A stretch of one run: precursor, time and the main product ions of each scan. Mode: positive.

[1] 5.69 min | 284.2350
strong (>30%): 114.133 140.113 168.146
medium (5-30%): 79.060 107.092 111.085 115.137 125.103 169.145 186.157 238.227 251.133 266.219 284.234
weak (<5%): 93.073 95.089 97.107 105.074 123.124 153.098 187.160 189.054 215.031 215.071 217.083 244.153

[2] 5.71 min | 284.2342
strong (>30%): 114.133 140.114 168.146
medium (5-30%): 109.069 133.106 141.116 152.153 169.149 186.157 266.223 284.235
weak (<5%): 81.072 93.073 95.091 107.090 115.135 121.104 125.100 135.090 145.076 168.098 235.098 235.149 246.159 248.211 251.124 265.154 282.226

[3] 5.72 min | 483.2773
strong (>30%): 362.283 374.284 483.278
medium (5-30%): 125.102 149.102 206.112 211.102 239.136 267.132 295.163 320.270 321.254 344.271 363.286 392.293 409.272 445.246 446.344 464.356 480.321 481.268 481.320
weak (<5%): 113.025 261.125 273.180 277.230 345.278 375.287

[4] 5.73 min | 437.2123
strong (>30%): 437.212
medium (5-30%): 435.290
weak (<5%): 95.091 97.103 107.091 109.106 119.091 121.107 123.086 125.102 135.089 135.121 147.122 167.075 247.095 263.188 303.133 339.165 353.212 371.230 372.306 403.311 417.269 421.322 427.280 434.255 434.280 434.342

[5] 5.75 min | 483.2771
strong (>30%): 483.277
medium (5-30%): 83.089 189.122 206.113 239.134 245.148 261.121 267.132 295.164 320.271 321.254 322.253 344.272 362.283 363.286 374.284 375.284 392.293 409.272 464.353 480.315 481.303
weak (<5%): 107.089 119.090 125.103 135.085 149.103 356.267

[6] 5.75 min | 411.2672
strong (>30%): 119.090 409.273 411.268
medium (5-30%): 95.090 107.089 109.105 121.106 125.101 135.088 135.123 137.101 139.117 147.124 171.124 203.033 251.187 259.133 263.186 299.213 353.217 363.320 371.229 375.317 393.326 394.330 395.321 409.239 409.363

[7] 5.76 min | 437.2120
strong (>30%): 437.212
medium (5-30%): 435.291
weak (<5%): 93.074 95.087 97.106 107.089 119.091 121.107 125.099 133.094 135.127 148.085 151.120 159.128 263.186 265.199 303.133 351.206 353.214 369.207 371.227 403.311 418.357 421.325 434.270 434.306 434.346 435.197

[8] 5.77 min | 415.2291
strong (>30%): 119.091 413.304
medium (5-30%): 91.060 107.090 120.093 133.071 135.087 145.107 157.109 251.194 262.192 269.200 296.270 353.215 371.224 412.345
weak (<5%): 105.073 133.106 203.031 210.147 221.042 241.123 249.118 259.134 335.202 363.317 395.315 415.235

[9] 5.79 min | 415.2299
strong (>30%): 119.090
medium (5-30%): 107.089 120.094 135.086 145.107 251.191 353.216 371.228 412.342 413.304
weak (<5%): 91.058 117.074 136.090 203.032 245.047 394.332

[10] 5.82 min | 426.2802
strong (>30%): 285.255
medium (5-30%): 95.090 254.259 286.258 298.288 407.344 423.344
weak (<5%): 83.089 109.106 133.108 173.031 211.214 245.078 251.224 255.259 259.100 261.118 277.200 287.259 377.332 423.213 423.288 424.288 424.355

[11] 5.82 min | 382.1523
strong (>30%): 110.075 213.048 379.262 379.347 382.151
medium (5-30%): 91.056 95.053 105.076 107.092 119.091 123.122 135.083 135.123 145.108 147.123 149.006 156.086 159.127 195.013 215.033 243.105 245.079 259.104 317.178 364.216 379.302 380.250 380.297

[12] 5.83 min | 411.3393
strong (>30%): 393.329 409.237 411.339
medium (5-30%): 195.196 209.088 229.086 231.101 237.206 239.185 247.096 263.186 281.198 282.202 351.199 351.318 353.216 371.227 375.320 394.333 409.187
weak (<5%): 235.190 245.078 264.190 277.108 333.193 363.314 369.210 370.214

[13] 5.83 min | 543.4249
strong (>30%): 298.287 453.387
medium (5-30%): 133.093 180.110 199.153 200.140 228.132 233.088 245.160 246.139 261.123 299.290 322.292 327.219 335.234 337.118 352.304 394.245 394.309 400.324 401.327 407.386 412.321 424.258 454.393 541.335 541.402 543.424

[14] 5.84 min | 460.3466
strong (>30%): 298.288 458.332 460.349
medium (5-30%): 114.060 121.106 139.118 144.071 162.084 238.192 280.276 299.290 332.275 340.298 347.273 350.284 352.299 368.295 375.271 376.300 394.313 395.316 412.323 422.312 426.340 440.320 441.326 442.334 457.336

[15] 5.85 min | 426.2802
strong (>30%): 285.255
medium (5-30%): 95.089 154.940 155.017 172.951 190.963 211.217 254.260 286.256 341.144 423.291 423.338 424.340
weak (<5%): 98.990 107.090 136.929 287.261 298.285 323.134 359.157 363.312 377.333 405.332

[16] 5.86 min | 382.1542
strong (>30%): 81.074 107.091 213.047 379.349 382.153
medium (5-30%): 83.090 105.051 110.078 119.091 123.061 131.095 135.087 135.121 145.105 215.037 232.992 255.225 257.089 259.106 263.089 293.230 299.159 364.208 379.229 379.266 379.305 380.268 380.298

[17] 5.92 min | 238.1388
strong (>30%): 105.039
medium (5-30%): 79.056 91.058 93.074 95.052 95.089 97.994 105.075 106.040 107.090 116.008 121.037 121.105 131.092 133.106 163.081 173.144 179.008 213.017 215.033 231.028

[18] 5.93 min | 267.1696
strong (>30%): 179.010 197.022 215.033 267.169
medium (5-30%): 105.040 160.999 191.117 198.026 216.036 249.155 265.155
weak (<5%): 93.074 117.002 121.109 135.021 147.126 233.041 250.165

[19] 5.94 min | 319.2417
strong (>30%): 105.038 149.067 150.070 151.073
medium (5-30%): 106.042 107.044
weak (<5%): 152.078 282.296

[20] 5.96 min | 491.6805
strong (>30%): 105.039 149.068 334.114 475.131
medium (5-30%): 150.071 197.023 215.034 267.068 285.079 335.117 371.099 389.110 476.134
weak (<5%): 106.042 179.011 345.082 372.103

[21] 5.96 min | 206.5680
strong (>30%): 105.040 179.012 197.023
medium (5-30%): 77.042 95.055 106.043 117.009 161.000 198.025
weak (<5%): 196.981

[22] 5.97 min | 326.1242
strong (>30%): 105.039 149.068
medium (5-30%): 106.043 150.071 181.044 199.056 207.062 225.073 303.088
weak (<5%): 77.042 95.054

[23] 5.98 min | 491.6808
strong (>30%): 105.039 149.068 334.114 475.131
medium (5-30%): 150.071 179.011 197.023 215.034 267.068 285.080 335.117 371.099 389.111 476.134
weak (<5%): 106.042 345.083 372.103

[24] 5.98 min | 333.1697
strong (>30%): 105.039 149.068
medium (5-30%): 150.071
weak (<5%): 197.023 215.034

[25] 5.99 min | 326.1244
strong (>30%): 105.039 149.067
medium (5-30%): 95.054 106.041 150.071 199.056 225.073
weak (<5%): 181.044 200.059 207.061 303.087

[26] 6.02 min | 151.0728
strong (>30%): 95.054 105.041
medium (5-30%): 77.043 106.044 149.067
weak (<5%): 96.057

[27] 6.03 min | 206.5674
strong (>30%): 105.039 179.011 197.022
medium (5-30%): 77.042 95.053 117.007 160.999 198.026 202.024
weak (<5%): 56.970 106.042 147.992 166.001 184.014

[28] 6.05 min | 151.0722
strong (>30%): 95.054 105.040
medium (5-30%): 77.042 106.043 149.067

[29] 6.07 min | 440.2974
strong (>30%): 299.272
medium (5-30%): 149.067 215.032 268.276 300.275 355.232 373.244
weak (<5%): 105.039 114.073 155.018 180.109 374.247 391.256 399.096

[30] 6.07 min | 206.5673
strong (>30%): 105.039 160.999 179.009 197.021
medium (5-30%): 77.044 84.964 95.053 117.005 174.993 180.012 189.052

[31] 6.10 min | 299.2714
strong (>30%): 252.281 264.281 282.292
medium (5-30%): 81.073 82.069 83.089 93.075 95.089 109.106 135.123 253.284 265.283 280.279 283.296
weak (<5%): 67.058 79.057 96.085 97.105 107.091 121.107 133.108 245.080 247.132 262.265 265.144

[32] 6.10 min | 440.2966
strong (>30%): 299.272
medium (5-30%): 155.018 268.276 269.278 300.276 373.241
weak (<5%): 95.089 114.071 149.066 298.290 355.232 391.255

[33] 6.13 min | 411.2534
strong (>30%): 411.253
medium (5-30%): 149.067 215.034 233.086 409.270 409.322 409.359
weak (<5%): 109.105 111.088 131.091 133.073 197.200 227.072 229.084 241.165 245.076 247.101 257.115 298.287 327.203 335.209 353.194 355.230 369.206 371.221 397.328 408.293 409.240

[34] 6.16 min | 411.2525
strong (>30%): 411.254
medium (5-30%): 84.085 130.091 355.233 373.241 391.309 409.277 409.324 409.364
weak (<5%): 95.089 105.074 109.106 121.106 147.122 215.029 229.085 233.086 247.098 282.292 335.204 343.202 353.214 371.205 391.248 391.351 408.304 409.176 409.232

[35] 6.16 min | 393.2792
strong (>30%): 373.243 393.277
medium (5-30%): 221.212 245.082 337.214 346.291 355.231 356.272 374.245 391.263
weak (<5%): 83.090 149.066 154.945 201.056 221.168 239.219 245.156 247.097 261.117 277.116 301.113 327.209 328.276 335.202 347.295 371.228 390.352

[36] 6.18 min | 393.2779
strong (>30%): 110.076 156.083 373.243 393.278
medium (5-30%): 105.040 149.066 245.078 247.098 263.098 349.183 355.230 391.256
weak (<5%): 109.106 133.107 165.065 195.134 217.087 229.085 243.098 269.115 337.124 337.221 353.212 367.191 371.222 374.250 374.277 377.331

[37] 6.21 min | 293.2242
strong (>30%): 95.053 151.118
medium (5-30%): 81.036 81.074 91.059 95.092 107.053 109.071 121.106 145.107 149.103 152.123 163.119 165.134 177.135 215.030 278.227 293.222
weak (<5%): 107.090 119.089 121.070 135.123 197.018 223.144 233.120 245.081 247.100 291.207

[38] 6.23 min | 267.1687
strong (>30%): 267.168
medium (5-30%): 81.074 158.197 179.009 197.022 215.031 231.103 249.156 265.153 265.276
weak (<5%): 119.092 155.045 235.130 247.095 252.282

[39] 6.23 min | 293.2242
strong (>30%): 95.053 151.119
medium (5-30%): 81.037 91.057 93.074 105.038 105.074 107.055 107.090 117.075 131.091 133.105 135.086 135.121 145.106 147.086 149.104 152.121 163.119 177.138 179.008 197.023 215.032 223.142 233.084 249.077 278.217 293.224

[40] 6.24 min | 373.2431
strong (>30%): 149.066
medium (5-30%): 105.038 150.070 231.068 249.076 251.165 311.203 329.214 371.204 371.291
weak (<5%): 133.105 355.229 371.249

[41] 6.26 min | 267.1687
strong (>30%): 267.168
medium (5-30%): 179.007 197.021 215.032 249.159 265.152 265.271
weak (<5%): 83.089 207.110 217.085

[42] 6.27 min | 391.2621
strong (>30%): 391.264
medium (5-30%): 111.084 115.040 121.104 135.123 146.105 149.065 150.073 233.082 245.079 247.095 261.110 263.090 263.187 277.017 278.260 301.102 301.150 331.218 349.231 353.212 371.234 375.312 389.251

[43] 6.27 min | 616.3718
strong (>30%): 188.100 313.288 532.326
medium (5-30%): 122.065 140.077 152.077 170.088 189.102 206.112 220.048 284.308 294.086 302.318 314.292 337.120 514.313 533.330 562.340 580.351
weak (<5%): 134.066 515.318 616.373

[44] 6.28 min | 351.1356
strong (>30%): 351.136
medium (5-30%): 136.938 154.947 215.034 228.988 233.077 247.100 277.231 311.205 329.212 349.215 349.253 349.295
weak (<5%): 81.076 91.057 95.053 109.107 133.107 135.121 149.066 165.138 172.957 216.002 240.005 291.297 305.311 339.198

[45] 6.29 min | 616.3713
strong (>30%): 188.100 313.288 532.326
medium (5-30%): 122.064 140.077 152.078 170.090 206.111 220.047 284.307 294.086 302.319 303.323 314.292 337.120 514.316 533.329
weak (<5%): 189.103 285.311 515.316 540.030 562.338 580.346 616.377

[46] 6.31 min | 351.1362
strong (>30%): 351.135
medium (5-30%): 165.098 311.200
weak (<5%): 121.107 145.107 149.068 215.033 259.099 277.148 291.199 329.216 333.215 349.207 349.297

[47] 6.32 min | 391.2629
strong (>30%): 391.263
medium (5-30%): 81.073 105.038 107.092 119.054 126.028 149.066 154.126 163.083 166.131 224.209 245.082 247.098 311.204 329.213 335.201 347.228 353.213 379.241 389.249

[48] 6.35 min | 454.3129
strong (>30%): 313.288
medium (5-30%): 95.089 109.105 155.017 282.294 314.290 351.199 369.212 405.182 423.188
weak (<5%): 85.103 98.987 123.124 133.107 147.123 149.104 149.138 239.247 257.260 387.167 388.171 451.321

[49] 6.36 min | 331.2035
strong (>30%): 105.038 149.067
medium (5-30%): 119.054 150.070 163.082 331.207
weak (<5%): 311.204 329.213

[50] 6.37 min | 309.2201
strong (>30%): 193.131
medium (5-30%): 95.089 123.050 165.098 168.145 194.134
weak (<5%): 91.058 119.089 142.164 178.130 179.116 207.149 277.142 291.293 307.198

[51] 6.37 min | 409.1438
strong (>30%): 409.144
medium (5-30%): 81.075 93.075 95.092 107.090 133.104 134.103 135.123 149.104 163.085 311.204 329.213 347.228 351.142 353.209 365.179 387.166 405.182 407.258 407.348
weak (<5%): 149.143 193.130 263.097 347.169 369.159 374.319 406.309 406.391

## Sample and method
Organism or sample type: Homo sapiens
Instrument: impact
Sample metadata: material: feces; method: C18 reverse phase, positive ESI, Bruker Maxis Impact; clinical group: type 1 diabetes; extract: methanol-water (1:1)
Data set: SEED Grants - - Fecal
MassIVE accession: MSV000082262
